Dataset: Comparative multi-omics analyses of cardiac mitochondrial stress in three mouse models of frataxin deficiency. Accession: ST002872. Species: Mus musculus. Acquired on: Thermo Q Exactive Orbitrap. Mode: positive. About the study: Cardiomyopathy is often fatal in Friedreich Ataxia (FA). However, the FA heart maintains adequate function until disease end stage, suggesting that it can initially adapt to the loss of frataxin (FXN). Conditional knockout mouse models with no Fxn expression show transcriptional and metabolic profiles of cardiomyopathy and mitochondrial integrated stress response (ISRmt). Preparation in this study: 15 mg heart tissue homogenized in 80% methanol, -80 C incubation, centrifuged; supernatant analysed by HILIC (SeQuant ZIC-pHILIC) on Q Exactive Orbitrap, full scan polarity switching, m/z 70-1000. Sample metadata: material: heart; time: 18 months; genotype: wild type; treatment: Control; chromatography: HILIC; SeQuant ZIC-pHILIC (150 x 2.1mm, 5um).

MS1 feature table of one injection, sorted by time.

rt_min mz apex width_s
18.04 207.078 3.8e4 12
18.04 196.119 2.3e4 10
18.06 202.056 3.6e4 37
18.09 222.055 1.6e5 12
18.09 241.049 7.8e4 12
18.09 199.039 4.4e4 14
18.09 181.014 4.2e4 10
18.09 222.005 4.0e4 11
18.11 175.001 3.4e4 30
18.11 123.059 2.8e4 22
18.13 98.071 2.8e5 14
18.13 179.093 3.1e4 14
18.15 99.079 5.7e4 11
18.15 100.063 5.0e4 8
18.15 153.077 4.9e4 17
18.15 85.076 3.4e4 14
18.15 137.082 3.3e4 15
18.15 145.097 3.1e4 27
18.15 119.081 2.6e4 11
18.15 133.061 2.3e4 14
18.20 246.109 6.7e4 23
18.20 266.088 3.7e4 22
18.22 162.907 3.0e4 19
18.25 156.005 7.7e4 25
18.25 200.953 2.4e4 23
18.25 177.987 2.4e4 30
18.29 178.971 2.9e4 22
18.32 171.014 2.3e4 30
18.34 140.995 2.3e4 28
18.38 136.022 1.8e5 63
18.38 349.074 2.6e4 34
18.41 175.119 1.1e5 33
18.41 462.146 8.7e4 62
18.41 192.944 4.1e4 19
18.43 287.221 2.9e4 33
18.43 187.000 2.7e4 26
18.43 131.053 2.4e4 34
18.45 107.967 1.4e5 26
18.45 304.248 8.5e4 39
18.45 170.096 5.9e4 62
18.45 227.925 5.6e4 19
18.45 147.065 2.2e4 25
18.50 233.915 1.1e5 11
18.50 235.913 1.0e5 11
18.50 130.966 1.0e5 12
18.50 389.345 9.5e4 71
18.50 132.965 4.4e4 14
18.50 103.955 3.5e4 22
18.50 152.948 3.2e4 19
18.50 279.159 3.2e4 32
18.50 182.009 2.9e4 37
18.50 157.122 2.3e4 29
18.52 262.907 5.9e4 23
18.52 261.121 2.6e4 26
18.54 164.930 1.6e5 29
18.54 267.171 3.9e4 31
18.54 373.321 3.2e4 35
18.54 297.960 2.9e4 18
18.54 171.138 2.4e4 29
18.54 203.006 2.3e4 29
18.54 452.880 2.3e4 15
18.54 399.346 2.2e4 32
18.54 139.075 2.2e4 25
18.57 388.341 3.8e5 64
18.57 351.937 5.0e4 18
18.57 246.055 3.7e4 16
18.57 463.146 3.3e4 31
18.57 311.944 3.1e4 18
18.57 456.858 3.1e4 15
18.57 250.994 3.0e4 21
18.57 240.925 2.8e4 23
18.57 331.944 2.4e4 16
18.57 249.907 2.4e4 18
18.59 142.948 3.8e5 27
18.59 227.060 3.4e5 27
18.59 391.284 3.2e5 66
18.59 203.060 2.1e5 27
18.59 204.045 1.7e5 21
18.59 180.159 1.3e5 398
18.59 198.001 1.2e5 24
18.59 428.036 1.1e5 23
18.59 222.001 8.9e4 25
18.59 275.978 6.7e4 21
18.59 374.903 6.6e4 16
18.59 216.011 6.1e4 22
18.59 298.944 5.6e4 21
18.59 454.869 5.5e4 14
18.59 240.011 5.3e4 26
18.59 259.190 5.3e4 54
18.59 145.007 5.1e4 24
18.59 432.887 5.0e4 16
18.59 180.045 4.8e4 22
18.59 375.937 4.2e4 18
18.59 215.016 4.0e4 18
18.59 219.174 4.0e4 37
18.59 296.926 4.0e4 16
18.59 327.008 3.9e4 47
18.59 508.003 3.8e4 18
18.59 233.967 3.8e4 19
18.59 273.960 3.6e4 16
18.59 346.982 3.5e4 19
18.59 274.944 3.3e4 16
18.59 293.988 3.3e4 19
18.59 450.018 2.9e4 25
18.59 220.966 2.8e4 22
18.59 352.921 2.4e4 16
18.59 197.017 2.2e4 18
18.59 250.051 2.2e4 19
18.61 125.060 2.3e4 25
18.64 154.060 5.4e4 8
18.66 121.966 4.8e4 26
18.68 200.023 1.1e5 29
18.68 146.961 4.5e4 9
18.68 104.107 3.0e4 12
18.70 195.005 1.1e5 9
18.70 187.004 7.4e4 9
18.70 199.975 6.3e4 8
18.70 202.004 4.0e4 9
18.70 234.956 4.0e4 8
18.70 160.047 3.0e4 8
18.72 173.985 3.8e5 9
18.72 214.987 1.9e5 9
18.72 154.990 1.3e5 8
18.72 153.979 1.1e5 8
18.72 215.011 6.0e4 8
18.72 190.987 5.8e4 8
18.72 196.071 4.3e4 12
18.72 160.097 2.7e4 35
18.72 176.043 2.6e4 7
18.74 181.028 4.0e5 27
18.74 154.061 1.8e5 9
18.74 136.050 4.9e4 14
18.74 93.021 2.5e4 12
18.77 196.004 4.1e5 27
18.77 158.012 1.4e5 27
18.77 124.082 6.3e4 6
18.77 199.999 5.6e4 23
18.81 125.084 1.5e5 9
18.83 175.985 3.0e5 24
18.83 177.981 1.1e5 27
18.83 143.036 4.2e4 27
18.85 172.988 9.2e4 29
18.85 151.024 8.0e4 29
18.85 124.082 7.7e4 23
18.87 139.988 1.1e5 25
18.87 158.996 4.8e4 24
18.87 141.983 4.0e4 18
18.87 206.077 3.9e4 10
18.89 154.977 4.0e5 24
18.89 91.050 3.6e5 20
18.89 159.970 2.6e5 24
18.89 175.001 2.5e5 23
18.89 115.964 1.6e5 23
18.89 156.990 1.4e5 30
18.89 104.034 1.4e5 18
18.89 176.996 1.1e5 23
18.89 201.976 6.1e4 18
18.89 125.025 4.5e4 30
18.89 92.034 4.5e4 23
18.89 123.040 4.0e4 19
18.91 100.039 3.8e5 24
18.91 110.071 2.8e5 23
18.91 90.055 2.4e5 33
18.91 105.066 2.2e5 18
18.91 101.034 1.4e5 25
18.91 114.074 1.2e5 20
18.91 112.039 1.2e5 25
18.91 166.061 1.2e5 13
18.91 148.071 1.1e5 20
18.91 72.044 1.1e5 24
18.91 202.082 1.1e5 19
18.91 212.114 8.7e4 23
18.91 189.087 8.4e4 20
18.91 154.047 8.2e4 16
18.91 173.067 7.4e4 20
18.91 182.067 7.0e4 32
18.91 169.058 6.8e4 24
18.91 250.093 6.8e4 24
18.91 169.097 6.8e4 24
18.91 208.083 6.4e4 26
18.91 170.103 6.1e4 32
18.91 180.038 6.0e4 32
18.91 197.067 5.9e4 20
18.91 114.102 5.9e4 23
18.91 96.044 5.8e4 25
18.91 133.974 5.6e4 20
18.91 73.040 5.5e4 28
18.91 179.053 5.3e4 30
18.91 236.064 5.0e4 28
18.91 152.043 4.8e4 29
18.91 191.066 4.8e4 20
18.91 86.024 4.6e4 18
18.91 190.072 4.6e4 29
18.91 220.083 4.4e4 9
18.91 133.097 4.3e4 10
18.91 212.064 4.2e4 18
18.91 224.078 4.2e4 24
18.91 203.093 4.0e4 5
18.91 160.048 4.0e4 21
18.91 139.112 3.7e4 19
18.93 220.069 5.9e4 23
18.93 281.099 5.6e4 28
18.93 151.087 5.4e4 28
18.93 248.114 5.1e4 15
18.93 137.046 5.0e4 25
18.93 176.103 4.5e4 29
18.95 137.059 1.3e5 25
18.95 117.959 6.5e4 20
18.95 112.967 5.7e4 19
18.95 158.986 4.3e4 18
18.95 144.040 3.2e4 10
18.98 87.092 2.2e5 13
18.98 128.118 2.0e5 28
18.98 111.092 8.2e4 25
18.98 173.006 7.5e4 29
18.98 168.050 6.6e4 29
18.98 205.069 4.6e4 24
18.98 174.051 4.5e4 23
18.98 227.077 4.3e4 16
18.98 184.083 4.1e4 19
19.00 167.093 4.2e5 24
19.00 154.097 4.1e5 18
19.00 103.086 4.1e5 23
19.00 158.092 4.1e5 20
19.00 172.071 4.0e5 19
19.00 118.061 3.9e5 19
19.00 100.063 3.7e5 6
19.00 160.072 3.6e5 19
19.00 183.088 3.5e5 18
19.00 179.093 3.5e5 24
19.00 112.050 3.5e5 24
19.00 171.087 3.4e5 19
19.00 82.052 3.3e5 14
19.00 124.024 3.3e5 24
19.00 145.097 3.2e5 29
19.00 165.077 3.2e5 24
19.00 186.087 3.1e5 19
19.00 130.097 3.1e5 24
19.00 182.092 3.1e5 24
19.00 136.087 3.0e5 23
19.00 139.098 3.0e5 23
19.00 155.081 3.0e5 24
19.00 154.061 3.0e5 19
19.00 132.065 2.9e5 28
19.00 115.086 2.9e5 24
19.00 195.088 2.9e5 25
19.00 157.061 2.9e5 19
19.00 142.097 2.9e5 20
19.00 128.045 2.8e5 24
19.00 174.087 2.7e5 19
19.00 148.060 2.7e5 23
19.00 124.051 2.7e5 24
19.00 85.040 2.7e5 18
19.00 151.098 2.7e5 23
19.00 213.098 2.6e5 24
19.00 171.076 2.5e5 19
19.00 126.102 2.5e5 23
19.00 169.072 2.5e5 24
19.00 157.072 2.4e5 23
19.00 198.087 2.4e5 19
19.00 146.092 2.3e5 19
19.00 150.066 2.3e5 24
19.00 184.072 2.2e5 19
19.00 139.048 2.2e5 19
19.00 166.097 2.1e5 24
19.00 123.066 2.1e5 24
19.00 185.103 2.1e5 19
19.00 197.103 2.0e5 24
19.00 149.082 2.0e5 24
19.00 164.082 2.0e5 23
19.00 169.108 2.0e5 24
19.00 146.056 2.0e5 19
19.00 139.050 1.9e5 24
19.00 125.032 1.9e5 19
19.00 181.072 1.9e5 24
19.00 158.056 1.9e5 19
19.00 209.103 1.8e5 24
19.00 81.045 1.8e5 16
19.00 139.061 1.7e5 19
19.00 180.077 1.7e5 24
19.00 199.082 1.7e5 19
19.00 181.108 1.7e5 23
19.00 129.077 1.6e5 19
19.00 175.071 1.6e5 19
19.00 108.055 1.6e5 23
19.00 131.045 1.5e5 19
19.00 155.043 1.5e5 20
19.00 201.098 1.5e5 19
19.00 153.066 1.5e5 23
19.00 180.088 1.5e5 23
19.00 193.108 1.5e5 23
19.00 194.103 1.5e5 23
19.00 161.092 1.5e5 19
19.00 149.056 1.5e5 19
19.00 188.103 1.4e5 19
19.00 184.108 1.4e5 19
19.00 159.087 1.4e5 19
19.00 200.103 1.4e5 19
19.00 211.082 1.4e5 19
19.00 163.098 1.4e5 23
19.00 184.045 1.4e5 34
19.00 191.093 1.4e5 23
19.00 119.045 1.4e5 20
19.00 177.077 1.3e5 23
19.00 143.093 1.3e5 19
19.00 173.092 1.3e5 19
19.00 187.082 1.3e5 19
19.00 178.058 1.3e5 24
19.00 162.112 1.3e5 25
19.00 161.056 1.2e5 18
19.00 185.092 1.2e5 20
19.00 163.071 1.2e5 18
19.00 207.088 1.2e5 24
19.00 116.045 1.2e5 24
19.00 194.092 1.2e5 24
19.00 210.098 1.2e5 23
19.00 194.053 1.2e5 21
19.00 197.053 1.1e5 18
19.00 166.061 1.1e5 14
19.00 151.061 1.1e5 24
19.00 143.045 1.1e5 20
19.00 182.053 1.1e5 19
19.00 196.083 1.1e5 25
19.00 177.087 1.1e5 24
19.00 225.098 1.0e5 20
19.00 162.087 1.0e5 19
19.00 212.102 1.0e5 23
19.00 134.071 1.0e5 23
19.00 178.109 1.0e5 24
19.00 190.082 1.0e5 19
19.00 188.066 1.0e5 19
19.00 120.065 1.0e5 19
19.00 176.093 9.7e4 23
19.00 124.092 9.7e4 6
19.00 170.056 9.6e4 18
19.00 198.098 9.5e4 23
19.00 135.066 9.5e4 24
19.00 192.088 9.4e4 23
19.00 200.004 9.4e4 24
19.00 172.108 9.3e4 23
19.00 111.066 9.3e4 28
19.00 145.072 9.3e4 19
19.00 161.082 9.3e4 24
19.00 173.103 9.3e4 23
19.00 187.071 9.2e4 20
19.00 155.056 9.2e4 23
19.00 164.093 9.0e4 24
19.00 182.103 9.0e4 21
19.00 125.034 8.9e4 20
19.00 221.103 8.8e4 23
19.00 214.082 8.5e4 19
19.00 210.087 8.4e4 19
19.00 228.098 8.4e4 18
19.00 222.098 8.4e4 23
19.00 211.119 8.4e4 23
19.00 196.108 8.3e4 24
19.00 183.077 8.3e4 23
19.00 224.114 8.3e4 24
19.00 185.067 8.1e4 19
19.00 215.114 7.9e4 21
19.00 173.056 7.8e4 20
19.00 216.098 7.8e4 20
19.00 206.053 7.8e4 19
19.00 176.066 7.8e4 20
19.00 143.056 7.7e4 23
19.00 208.069 7.6e4 23
19.00 169.061 7.6e4 19
19.00 239.114 7.5e4 23
19.00 196.072 7.4e4 18
19.00 160.060 7.4e4 25
19.00 167.081 7.3e4 33
19.00 199.119 7.2e4 23
19.00 236.114 7.1e4 20
19.00 204.123 7.1e4 23
19.00 135.076 7.1e4 19
19.00 127.098 7.0e4 18
19.00 168.113 7.0e4 21
19.00 229.093 6.9e4 15
19.00 201.087 6.9e4 19
19.00 150.102 6.8e4 24
19.00 115.061 6.7e4 24
19.00 178.072 6.7e4 24
19.00 193.072 6.6e4 23
19.00 84.081 6.6e4 15
19.00 165.113 6.5e4 24
19.00 189.098 6.5e4 19
19.00 204.098 6.5e4 24
19.00 221.064 6.4e4 23
19.00 120.056 6.3e4 21
19.00 240.109 6.3e4 29
19.00 160.108 6.3e4 19
19.00 200.067 6.3e4 16
19.00 237.098 6.2e4 23
19.00 157.108 6.2e4 18
19.00 234.098 6.1e4 23
19.00 228.109 6.1e4 23
19.00 226.093 6.0e4 29
19.00 166.072 5.9e4 23
19.00 238.093 5.9e4 20
19.00 162.076 5.9e4 38
